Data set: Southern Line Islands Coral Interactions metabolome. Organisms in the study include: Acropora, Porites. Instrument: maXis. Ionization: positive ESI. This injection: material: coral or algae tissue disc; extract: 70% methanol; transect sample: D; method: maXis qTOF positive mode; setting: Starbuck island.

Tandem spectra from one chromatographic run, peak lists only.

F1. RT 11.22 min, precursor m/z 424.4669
108.098 (464), 121.070 (562), 133.102 (401), 168.067 (392), 172.169 (437), 173.165 (392), 226.950 (597), 235.121 (455), 253.123 (455), 256.258 (999), 281.158 (473), 286.139 (392), 298.130 (419), 310.171 (464), 357.191 (401), 365.207 (410), 422.236 (410), 422.335 (517)

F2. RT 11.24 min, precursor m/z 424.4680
120.087 (435), 122.108 (518), 123.043 (463), 123.077 (435), 141.123 (444), 161.051 (481), 172.169 (490), 200.196 (898), 228.231 (999), 249.102 (463), 249.180 (472), 256.266 (610), 273.117 (472), 277.133 (444), 298.316 (453), 301.252 (444), 324.325 (537), 335.180 (518)

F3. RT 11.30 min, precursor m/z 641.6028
128.119 (387), 158.965 (484), 165.011 (411), 226.950 (556), 263.126 (508), 277.178 (491), 290.229 (435), 291.145 (395), 306.816 (508), 344.137 (484), 430.949 (411), 473.335 (435), 538.462 (419), 546.493 (451), 583.530 (556), 639.404 (999), 639.500 (629), 639.568 (983)

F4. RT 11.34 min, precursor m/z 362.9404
139.072 (163), 158.963 (691), 163.071 (141), 164.919 (151), 226.950 (339), 236.133 (145), 251.118 (239), 259.157 (141), 264.150 (148), 301.218 (170), 303.156 (214), 304.147 (160), 305.211 (232), 333.168 (248), 345.159 (148), 361.159 (248), 361.229 (864), 361.271 (999)

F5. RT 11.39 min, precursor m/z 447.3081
137.131 (282), 139.126 (323), 162.021 (323), 175.032 (488), 178.993 (500), 189.057 (311), 277.140 (323), 305.254 (282), 333.220 (276), 359.286 (294), 381.176 (270), 426.261 (276), 429.254 (306), 445.264 (494), 445.273 (658), 445.290 (711), 445.331 (999), 445.374 (670)

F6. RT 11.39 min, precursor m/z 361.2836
90.979 (328), 147.001 (262), 158.963 (999), 176.154 (289), 191.043 (202), 198.944 (202), 206.099 (333), 226.945 (191), 233.115 (240), 237.110 (207), 261.023 (273), 263.117 (207), 289.102 (262), 301.171 (240), 313.205 (213), 344.149 (279), 358.975 (333), 359.138 (207)

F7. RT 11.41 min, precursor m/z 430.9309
158.088 (70), 158.964 (593), 159.978 (80), 160.114 (70), 185.117 (75), 203.101 (75), 223.097 (70), 226.952 (999), 227.960 (70), 228.951 (72), 287.199 (78), 318.195 (78), 323.031 (72), 373.225 (93), 429.223 (197), 429.261 (97), 429.294 (169), 429.365 (86)

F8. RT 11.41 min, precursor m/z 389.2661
107.048 (528), 121.027 (528), 123.041 (517), 167.104 (551), 171.054 (528), 188.974 (540), 193.084 (574), 249.110 (528), 262.149 (563), 263.119 (586), 314.238 (677), 327.180 (632), 331.213 (884), 341.192 (551), 347.217 (551), 373.286 (563), 387.232 (758), 387.269 (999)

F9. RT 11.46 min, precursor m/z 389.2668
103.957 (479), 105.957 (520), 163.074 (999), 193.087 (541), 202.165 (541), 203.106 (541), 234.076 (552), 235.131 (489), 243.030 (479), 255.119 (531), 263.125 (479), 297.105 (541), 301.205 (468), 303.225 (624), 304.155 (479), 331.184 (604), 333.202 (739), 371.231 (500)

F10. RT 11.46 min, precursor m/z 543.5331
133.096 (246), 200.953 (381), 202.100 (232), 226.956 (297), 242.931 (237), 270.971 (256), 309.282 (251), 318.045 (251), 387.238 (242), 419.327 (246), 457.417 (469), 473.389 (358), 486.397 (237), 527.446 (386), 541.313 (316), 541.362 (432), 541.421 (307), 541.496 (999)

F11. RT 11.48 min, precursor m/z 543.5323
134.032 (301), 135.008 (295), 136.115 (672), 147.080 (308), 149.134 (295), 200.949 (493), 205.042 (320), 223.102 (333), 248.180 (340), 307.189 (352), 318.016 (333), 391.321 (333), 461.283 (333), 484.331 (327), 541.327 (391), 541.381 (532), 541.422 (538), 541.492 (999)

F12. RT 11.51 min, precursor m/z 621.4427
125.105 (325), 151.033 (313), 216.924 (361), 223.218 (307), 226.952 (565), 282.323 (313), 335.223 (301), 405.277 (367), 429.264 (301), 497.047 (331), 520.576 (343), 563.426 (415), 618.464 (463), 618.603 (373), 619.364 (704), 619.383 (313), 619.412 (463), 619.497 (999)

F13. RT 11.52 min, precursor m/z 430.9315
111.076 (123), 158.963 (999), 177.087 (151), 219.127 (132), 226.949 (302), 251.139 (129), 274.181 (121), 319.224 (132), 333.215 (129), 368.188 (137), 371.248 (209), 373.309 (178), 375.233 (140), 391.195 (126), 411.235 (121), 429.221 (121), 429.257 (236), 429.333 (176)

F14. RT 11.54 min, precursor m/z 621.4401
207.948 (256), 215.179 (231), 226.947 (296), 235.091 (251), 254.290 (236), 255.129 (226), 263.164 (266), 282.321 (241), 290.116 (241), 294.185 (291), 357.158 (281), 399.287 (286), 489.316 (296), 520.573 (477), 526.819 (261), 535.401 (231), 586.371 (246), 619.403 (999)

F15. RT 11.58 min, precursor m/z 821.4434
111.009 (49), 152.104 (45), 156.136 (45), 157.100 (56), 159.098 (43), 161.107 (104), 162.128 (42), 259.156 (46), 360.234 (54), 683.493 (42), 685.435 (999), 686.439 (592), 686.866 (47), 687.442 (157), 793.631 (42), 817.610 (42), 818.578 (57), 819.673 (57)

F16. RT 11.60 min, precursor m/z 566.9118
145.064 (122), 155.176 (82), 158.966 (330), 165.167 (89), 226.951 (999), 251.124 (82), 282.320 (153), 291.223 (96), 295.974 (91), 296.286 (85), 367.174 (89), 388.332 (89), 401.291 (94), 510.573 (115), 563.377 (124), 564.312 (82), 564.386 (199), 565.369 (112)

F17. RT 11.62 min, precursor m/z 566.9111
56.959 (66), 109.100 (113), 158.963 (372), 193.114 (66), 226.752 (68), 226.950 (999), 257.266 (67), 271.154 (71), 281.299 (66), 285.297 (67), 315.229 (63), 439.205 (63), 479.290 (67), 521.581 (63), 563.377 (134), 564.375 (204), 564.480 (97), 565.353 (83)

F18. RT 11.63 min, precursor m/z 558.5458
158.968 (396), 207.093 (301), 226.950 (999), 279.193 (318), 291.076 (301), 308.327 (502), 335.223 (352), 348.362 (385), 386.239 (368), 516.511 (965), 517.522 (307), 540.509 (932), 541.395 (324), 541.514 (619), 542.530 (301), 555.401 (346), 555.434 (391), 556.396 (385)

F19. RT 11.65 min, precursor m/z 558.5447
91.059 (476), 105.068 (436), 149.131 (944), 226.954 (999), 269.305 (539), 291.161 (452), 298.306 (436), 310.309 (476), 324.334 (690), 335.179 (682), 348.365 (587), 360.360 (492), 376.328 (690), 425.289 (507), 471.409 (452), 527.321 (444), 540.516 (761), 556.457 (452)

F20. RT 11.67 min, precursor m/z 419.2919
146.087 (604), 148.940 (592), 158.967 (641), 171.058 (913), 194.097 (555), 197.118 (604), 227.029 (555), 243.123 (641), 245.114 (617), 258.114 (567), 289.108 (592), 321.145 (592), 333.252 (567), 347.207 (999), 348.267 (592), 349.166 (543), 357.287 (555), 401.319 (567)

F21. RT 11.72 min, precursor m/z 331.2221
123.109 (754), 133.103 (386), 149.095 (666), 152.982 (788), 155.069 (228), 179.101 (701), 182.161 (999), 212.061 (666), 219.095 (929), 231.098 (526), 240.264 (316), 274.152 (526), 274.175 (876), 275.165 (771), 329.187 (561), 329.227 (596)

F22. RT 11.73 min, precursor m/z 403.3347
123.039 (562), 144.071 (612), 193.082 (999), 203.061 (612), 236.093 (550), 241.098 (537), 259.038 (550), 277.139 (637), 283.256 (550), 287.131 (687), 317.183 (587), 321.159 (787), 343.167 (550), 348.255 (550), 386.219 (587), 401.227 (737), 401.260 (599), 401.302 (762)

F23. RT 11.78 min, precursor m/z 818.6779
226.947 (312), 226.983 (194), 309.173 (185), 317.178 (185), 360.022 (194), 379.218 (185), 395.003 (181), 433.321 (232), 440.211 (190), 462.330 (228), 513.247 (185), 522.597 (999), 523.601 (312), 547.460 (190), 583.852 (228), 814.501 (228), 816.682 (447), 816.997 (232)

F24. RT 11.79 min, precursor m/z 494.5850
158.963 (901), 181.077 (386), 235.133 (490), 240.263 (699), 242.281 (601), 244.266 (619), 254.282 (999), 255.288 (472), 258.272 (380), 268.296 (625), 270.315 (405), 282.317 (417), 290.211 (380), 388.231 (386), 478.540 (981), 479.531 (631), 491.378 (417), 492.453 (380)

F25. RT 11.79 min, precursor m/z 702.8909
158.962 (174), 175.132 (87), 210.952 (84), 221.076 (92), 226.949 (999), 228.957 (176), 251.123 (84), 267.157 (136), 294.932 (213), 362.925 (478), 365.184 (92), 377.165 (87), 430.913 (117), 448.919 (90), 487.257 (85), 700.417 (90), 700.611 (261), 700.905 (99)

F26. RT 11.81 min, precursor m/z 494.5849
158.965 (718), 226.950 (479), 240.267 (332), 241.275 (269), 242.283 (327), 245.271 (344), 254.278 (705), 255.292 (210), 268.301 (453), 272.299 (281), 282.333 (319), 325.163 (214), 409.228 (248), 432.285 (214), 463.103 (222), 478.532 (999), 479.536 (264), 492.306 (395)

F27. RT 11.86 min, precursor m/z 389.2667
121.103 (745), 149.027 (745), 178.987 (626), 179.106 (701), 193.078 (656), 209.083 (671), 234.121 (701), 251.129 (790), 261.179 (745), 305.217 (671), 313.193 (626), 321.130 (671), 330.202 (656), 331.189 (999), 332.187 (641), 333.203 (701), 369.189 (626), 387.239 (939)

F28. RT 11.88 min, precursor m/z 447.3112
158.961 (485), 174.938 (393), 179.100 (289), 226.949 (734), 246.982 (306), 273.123 (289), 287.153 (277), 293.137 (283), 307.138 (318), 317.185 (300), 321.199 (433), 388.258 (324), 399.230 (312), 431.305 (404), 445.228 (404), 445.280 (999), 445.328 (797), 445.362 (485)

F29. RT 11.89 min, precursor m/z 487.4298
90.977 (385), 123.042 (362), 136.060 (480), 251.128 (377), 267.042 (401), 296.297 (511), 349.201 (377), 352.375 (377), 372.215 (409), 398.339 (362), 401.301 (370), 404.280 (393), 417.318 (362), 431.248 (377), 443.318 (385), 446.432 (472), 485.350 (495), 485.383 (999)

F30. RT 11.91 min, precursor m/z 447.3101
92.015 (258), 121.059 (263), 123.041 (788), 181.082 (252), 203.102 (422), 233.141 (258), 259.018 (252), 296.181 (252), 333.712 (242), 346.285 (247), 350.162 (252), 362.868 (268), 376.278 (242), 431.296 (247), 445.240 (407), 445.280 (886), 445.326 (999), 445.362 (567)

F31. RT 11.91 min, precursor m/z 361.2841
103.011 (308), 121.855 (300), 123.118 (368), 158.962 (999), 221.845 (285), 223.089 (300), 226.953 (300), 231.052 (300), 273.031 (285), 291.154 (300), 293.161 (270), 301.139 (360), 303.151 (353), 303.196 (330), 305.046 (368), 305.206 (300), 344.217 (308), 359.221 (323)

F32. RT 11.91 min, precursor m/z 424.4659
103.011 (415), 109.106 (353), 147.108 (313), 161.139 (306), 172.165 (999), 173.171 (612), 177.129 (333), 200.197 (394), 224.101 (306), 255.128 (306), 269.063 (319), 291.239 (326), 359.193 (387), 364.222 (347), 366.219 (313), 368.191 (496), 422.238 (360), 422.299 (340)

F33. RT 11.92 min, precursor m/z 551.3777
163.073 (211), 172.158 (231), 195.102 (346), 237.145 (219), 251.132 (219), 254.286 (999), 256.956 (211), 273.146 (271), 282.315 (346), 284.291 (287), 355.192 (231), 445.261 (231), 464.507 (354), 492.543 (828), 493.543 (322), 506.567 (374), 548.343 (470), 549.351 (350)

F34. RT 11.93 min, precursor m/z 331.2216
119.093 (508), 135.041 (525), 152.102 (525), 171.079 (999), 173.079 (508), 180.104 (474), 202.118 (593), 207.140 (576), 215.808 (593), 219.145 (847), 227.152 (508), 257.133 (610), 263.126 (593), 273.148 (508), 275.158 (847), 292.301 (406), 312.202 (898), 329.202 (610)

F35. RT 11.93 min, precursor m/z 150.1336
104.049 (299), 106.064 (338), 107.065 (354), 109.053 (354), 119.063 (401), 120.078 (448), 120.094 (362), 120.999 (244), 121.077 (378), 123.070 (393), 133.076 (700), 134.098 (566), 134.127 (307), 135.102 (999), 136.109 (283)

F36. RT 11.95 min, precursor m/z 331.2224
158.098 (914), 161.062 (977), 163.993 (638), 204.838 (425), 215.136 (872), 221.091 (808), 229.106 (744), 254.060 (829), 255.152 (723), 260.322 (383), 275.142 (595), 285.781 (595), 289.159 (638), 301.140 (701), 303.184 (999), 315.163 (510), 328.888 (723), 329.213 (999)

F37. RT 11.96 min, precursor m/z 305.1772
111.045 (739), 111.085 (799), 132.079 (699), 137.129 (799), 160.116 (679), 188.149 (500), 219.131 (439), 235.131 (619), 249.100 (999), 249.147 (739), 250.122 (500), 293.081 (619), 303.143 (739)

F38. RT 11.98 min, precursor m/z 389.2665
106.081 (467), 121.102 (500), 122.032 (532), 123.041 (901), 149.022 (500), 149.134 (510), 166.123 (510), 194.112 (532), 221.145 (510), 263.127 (597), 263.165 (478), 277.143 (500), 278.340 (532), 290.114 (510), 303.240 (999), 311.043 (532), 331.210 (543), 387.214 (760)

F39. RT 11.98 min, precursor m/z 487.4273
123.042 (349), 141.089 (321), 158.962 (314), 181.086 (342), 193.082 (321), 237.107 (314), 273.181 (398), 277.139 (594), 349.159 (475), 349.193 (321), 353.173 (321), 398.311 (370), 415.319 (426), 419.264 (377), 484.535 (629), 485.334 (608), 485.370 (999), 485.383 (538)

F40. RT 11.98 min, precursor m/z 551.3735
181.070 (393), 254.281 (723), 256.279 (365), 269.300 (386), 282.346 (372), 286.266 (448), 327.111 (365), 350.205 (413), 464.519 (372), 482.263 (365), 506.557 (530), 534.563 (592), 548.329 (386), 548.363 (965), 549.238 (420), 549.337 (999), 549.387 (441), 549.854 (365)

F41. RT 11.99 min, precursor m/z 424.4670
100.084 (495), 107.046 (398), 137.056 (407), 165.088 (433), 172.169 (999), 173.177 (681), 179.106 (433), 187.882 (398), 200.199 (416), 217.196 (513), 263.181 (548), 269.016 (451), 281.110 (495), 293.129 (398), 301.357 (424), 325.203 (389), 335.228 (389), 405.281 (451)

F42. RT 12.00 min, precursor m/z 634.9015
122.100 (70), 158.965 (119), 216.923 (59), 226.952 (999), 227.953 (82), 228.950 (76), 294.941 (64), 334.166 (62), 362.928 (433), 430.911 (342), 432.926 (69), 631.394 (92), 631.475 (60), 631.520 (67), 631.946 (61), 632.450 (112), 632.498 (72), 632.569 (61)

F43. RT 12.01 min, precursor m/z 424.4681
111.047 (680), 111.110 (639), 123.044 (763), 132.995 (583), 163.145 (653), 165.123 (611), 193.120 (597), 218.127 (625), 233.111 (639), 240.193 (666), 249.153 (597), 359.189 (666), 366.175 (666), 367.208 (694), 385.174 (736), 393.222 (653), 415.833 (666), 422.254 (999)

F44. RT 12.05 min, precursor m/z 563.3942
109.101 (93), 111.119 (95), 158.963 (334), 226.951 (999), 254.286 (103), 282.314 (180), 284.295 (114), 294.944 (126), 325.231 (95), 351.252 (119), 504.070 (97), 510.557 (121), 520.585 (128), 560.405 (125), 561.357 (242), 561.394 (123), 561.457 (270), 561.528 (115)

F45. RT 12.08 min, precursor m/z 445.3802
158.967 (585), 161.057 (723), 163.145 (510), 190.125 (532), 215.939 (553), 222.163 (532), 231.104 (585), 243.018 (542), 275.161 (638), 289.111 (553), 308.180 (585), 335.227 (510), 346.267 (510), 356.234 (532), 386.193 (542), 443.115 (585), 443.242 (999), 443.323 (638)

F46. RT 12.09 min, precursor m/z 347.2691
104.988 (699), 151.038 (766), 191.070 (799), 191.108 (682), 235.091 (699), 248.070 (649), 250.159 (632), 257.123 (699), 273.180 (732), 274.168 (682), 279.114 (882), 285.188 (616), 301.166 (616), 326.783 (999), 329.165 (583), 345.131 (583), 345.191 (583), 347.266 (666)

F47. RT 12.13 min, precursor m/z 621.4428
109.104 (312), 123.038 (255), 160.970 (255), 226.950 (397), 237.111 (289), 265.960 (267), 284.295 (482), 288.125 (261), 361.198 (307), 366.207 (261), 373.230 (346), 419.304 (363), 520.583 (289), 557.432 (358), 578.041 (267), 618.517 (261), 619.389 (999), 619.517 (318)

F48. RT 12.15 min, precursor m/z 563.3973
155.142 (77), 158.962 (294), 181.087 (66), 193.084 (91), 226.950 (999), 254.281 (76), 282.309 (83), 284.293 (88), 351.186 (66), 390.230 (104), 391.312 (85), 493.310 (64), 507.571 (65), 510.554 (82), 532.489 (77), 560.404 (79), 560.529 (66), 561.402 (107)

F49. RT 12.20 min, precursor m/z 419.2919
53.055 (563), 137.097 (521), 149.096 (638), 168.126 (542), 181.065 (510), 184.131 (531), 207.096 (510), 223.089 (531), 223.118 (563), 237.109 (723), 252.129 (521), 318.313 (521), 320.191 (627), 355.226 (531), 359.207 (925), 401.302 (712), 417.273 (999), 417.374 (712)

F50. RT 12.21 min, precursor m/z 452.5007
121.065 (318), 121.844 (298), 124.089 (318), 216.125 (357), 226.252 (402), 228.234 (480), 229.234 (298), 245.109 (298), 254.283 (999), 256.260 (461), 258.278 (480), 279.192 (292), 352.141 (298), 376.227 (305), 409.290 (305), 413.267 (337), 437.492 (454), 450.289 (415)

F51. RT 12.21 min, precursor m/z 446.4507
121.096 (472), 139.078 (463), 158.963 (629), 174.934 (453), 175.952 (463), 181.087 (490), 188.984 (472), 235.129 (472), 250.192 (564), 259.223 (509), 275.159 (999), 303.216 (490), 341.015 (463), 379.205 (592), 381.208 (472), 385.170 (527), 385.207 (472), 399.229 (647)

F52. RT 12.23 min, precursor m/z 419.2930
123.044 (528), 149.092 (374), 161.104 (390), 195.096 (374), 206.085 (366), 207.135 (406), 209.087 (374), 251.116 (374), 279.152 (382), 293.135 (748), 305.235 (406), 315.783 (406), 321.132 (382), 362.240 (398), 417.147 (414), 417.228 (609), 417.245 (999), 417.294 (569)

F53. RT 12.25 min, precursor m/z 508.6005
123.044 (272), 127.114 (169), 158.966 (219), 169.904 (163), 235.124 (219), 254.286 (470), 255.292 (204), 282.313 (310), 293.172 (244), 296.295 (188), 378.204 (166), 390.704 (163), 464.519 (999), 465.528 (276), 505.337 (833), 506.287 (288), 506.342 (651), 506.559 (185)

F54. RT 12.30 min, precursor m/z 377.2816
149.100 (398), 188.988 (426), 193.081 (379), 203.105 (453), 218.095 (416), 231.134 (435), 241.059 (398), 243.938 (379), 249.150 (481), 262.152 (416), 276.173 (462), 281.126 (407), 292.233 (416), 303.176 (407), 317.216 (416), 319.201 (398), 331.262 (481), 375.248 (999)

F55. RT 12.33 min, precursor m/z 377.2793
111.076 (639), 123.082 (666), 165.086 (874), 173.019 (597), 235.128 (652), 246.130 (624), 250.115 (708), 261.143 (652), 264.157 (611), 278.134 (597), 287.229 (611), 319.154 (694), 319.185 (721), 322.169 (583), 333.248 (777), 335.191 (680), 375.239 (999), 377.275 (916)

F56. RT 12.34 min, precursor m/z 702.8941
116.900 (75), 117.093 (59), 158.961 (61), 226.951 (999), 277.177 (65), 281.098 (59), 294.936 (148), 296.904 (67), 362.924 (274), 363.019 (61), 403.333 (63), 430.913 (145), 487.313 (78), 489.455 (57), 501.461 (60), 699.459 (66), 699.607 (103), 700.600 (116)

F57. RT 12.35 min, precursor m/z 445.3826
107.970 (437), 123.042 (400), 125.020 (377), 158.961 (548), 217.098 (370), 233.114 (422), 267.124 (400), 305.139 (385), 321.211 (363), 345.200 (533), 353.231 (525), 372.235 (422), 387.213 (451), 389.319 (429), 427.253 (599), 443.275 (999), 443.312 (792), 443.349 (407)

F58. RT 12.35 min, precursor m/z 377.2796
111.038 (362), 137.093 (370), 139.116 (370), 149.055 (417), 149.133 (362), 163.068 (354), 174.995 (346), 193.044 (346), 230.151 (409), 257.109 (448), 273.186 (385), 317.171 (488), 318.140 (503), 342.016 (346), 361.193 (370), 369.009 (362), 375.181 (401), 375.238 (999)

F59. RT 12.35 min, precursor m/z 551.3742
137.055 (289), 139.114 (308), 254.280 (565), 282.270 (314), 282.315 (434), 296.330 (446), 307.258 (314), 411.751 (308), 419.205 (377), 435.043 (327), 464.510 (396), 492.545 (509), 493.555 (999), 497.262 (308), 518.563 (364), 547.855 (421), 548.665 (327), 549.366 (905)

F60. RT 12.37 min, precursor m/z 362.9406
90.977 (182), 158.963 (577), 195.108 (138), 226.952 (479), 235.097 (120), 237.112 (123), 261.022 (128), 265.138 (123), 275.201 (138), 277.190 (133), 305.202 (118), 321.208 (125), 345.253 (133), 359.815 (141), 360.223 (128), 360.903 (120), 361.227 (612), 361.268 (999)

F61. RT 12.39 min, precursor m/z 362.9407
158.964 (999), 163.071 (90), 187.067 (94), 225.105 (92), 226.949 (90), 227.107 (89), 249.183 (133), 265.112 (94), 295.149 (92), 303.222 (96), 317.177 (90), 345.204 (92), 360.191 (100), 360.269 (90), 361.160 (133), 361.190 (169), 361.228 (449), 361.271 (787)

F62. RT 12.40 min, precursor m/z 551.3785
144.078 (292), 226.954 (281), 254.287 (999), 277.229 (320), 279.211 (331), 296.333 (761), 351.181 (331), 393.187 (309), 464.520 (469), 465.531 (403), 475.677 (386), 492.547 (480), 493.557 (342), 533.576 (304), 548.354 (420), 548.598 (342), 549.370 (469), 549.520 (430)

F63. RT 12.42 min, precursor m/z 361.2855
158.964 (999), 168.083 (416), 171.064 (426), 188.911 (361), 193.098 (453), 203.098 (342), 221.121 (342), 226.969 (490), 242.866 (342), 275.161 (361), 280.112 (370), 294.152 (426), 303.172 (370), 304.176 (379), 305.128 (426), 316.156 (370), 359.201 (379), 359.386 (416)

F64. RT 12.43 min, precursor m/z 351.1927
114.111 (376), 123.085 (290), 123.123 (326), 165.093 (269), 237.134 (262), 248.133 (248), 251.133 (276), 257.120 (305), 261.154 (248), 265.138 (234), 279.111 (319), 289.226 (305), 291.162 (298), 292.155 (248), 293.285 (397), 331.177 (312), 349.183 (999), 349.285 (298)

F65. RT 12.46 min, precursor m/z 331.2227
99.053 (659), 119.091 (905), 121.102 (659), 121.973 (716), 123.081 (716), 130.160 (829), 148.047 (791), 172.073 (716), 179.056 (622), 184.106 (829), 187.086 (886), 198.117 (829), 201.137 (659), 210.953 (999), 263.191 (735), 302.180 (791), 314.210 (716), 329.193 (716)

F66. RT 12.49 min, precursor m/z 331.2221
151.876 (636), 207.097 (563), 233.118 (581), 234.292 (418), 240.268 (745), 243.102 (600), 244.071 (490), 257.142 (672), 263.116 (527), 273.137 (981), 275.125 (654), 285.844 (345), 287.134 (145), 314.213 (636), 315.173 (508), 316.110 (999), 316.255 (690), 329.197 (745)

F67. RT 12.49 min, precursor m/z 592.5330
109.053 (627), 139.020 (639), 141.088 (592), 173.078 (604), 237.112 (639), 268.303 (999), 323.146 (650), 362.175 (604), 379.281 (685), 419.347 (674), 506.579 (604), 529.468 (860), 573.479 (650), 589.371 (871), 589.405 (778), 590.040 (581), 590.441 (708), 590.874 (581)

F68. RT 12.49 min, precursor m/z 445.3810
150.052 (551), 174.941 (563), 188.994 (735), 215.121 (930), 235.100 (643), 241.075 (689), 273.146 (597), 311.014 (586), 383.230 (551), 389.265 (689), 399.231 (689), 442.398 (953), 443.255 (551), 443.270 (930), 443.323 (597), 443.347 (700), 443.358 (827), 443.406 (999)

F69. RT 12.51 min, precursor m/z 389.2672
109.098 (457), 139.073 (388), 149.016 (379), 182.797 (396), 195.101 (362), 239.123 (405), 243.837 (405), 245.078 (388), 253.113 (388), 275.110 (388), 303.225 (379), 311.177 (482), 327.159 (388), 329.250 (379), 342.188 (568), 347.225 (405), 364.396 (371), 387.232 (999)

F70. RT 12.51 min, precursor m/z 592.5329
123.040 (556), 125.095 (534), 137.060 (727), 191.022 (602), 216.916 (590), 226.948 (590), 254.284 (988), 268.310 (579), 282.315 (999), 295.151 (658), 305.247 (624), 334.235 (568), 455.239 (579), 531.418 (568), 538.593 (727), 548.259 (545), 590.375 (568), 590.627 (579)

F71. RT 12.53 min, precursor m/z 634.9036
111.078 (60), 158.964 (309), 159.962 (58), 160.965 (63), 181.042 (61), 226.950 (999), 227.951 (99), 291.161 (55), 294.932 (103), 317.168 (101), 331.748 (54), 338.137 (69), 362.928 (148), 410.213 (61), 540.376 (55), 610.086 (74), 631.583 (62), 632.485 (76)

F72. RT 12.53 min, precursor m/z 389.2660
123.113 (385), 135.101 (346), 144.977 (354), 183.064 (448), 188.986 (354), 196.879 (362), 203.105 (354), 211.105 (354), 235.130 (354), 237.075 (385), 260.179 (385), 263.086 (346), 277.130 (362), 290.143 (354), 301.217 (370), 313.179 (613), 321.160 (409), 387.233 (999)

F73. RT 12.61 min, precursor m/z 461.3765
101.119 (413), 122.930 (525), 162.137 (422), 194.092 (457), 221.082 (431), 277.170 (680), 291.121 (448), 313.145 (500), 329.180 (422), 377.208 (413), 401.290 (413), 459.184 (560), 459.231 (577), 459.294 (439), 459.306 (577), 459.337 (999), 459.419 (483), 459.486 (448)

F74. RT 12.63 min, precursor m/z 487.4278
151.038 (658), 158.964 (936), 216.921 (810), 218.084 (632), 229.042 (632), 233.114 (696), 237.103 (696), 273.141 (620), 343.262 (670), 416.024 (658), 427.345 (999), 428.318 (696), 435.468 (607), 447.255 (696), 485.259 (607), 485.272 (632), 485.289 (835), 485.388 (961)
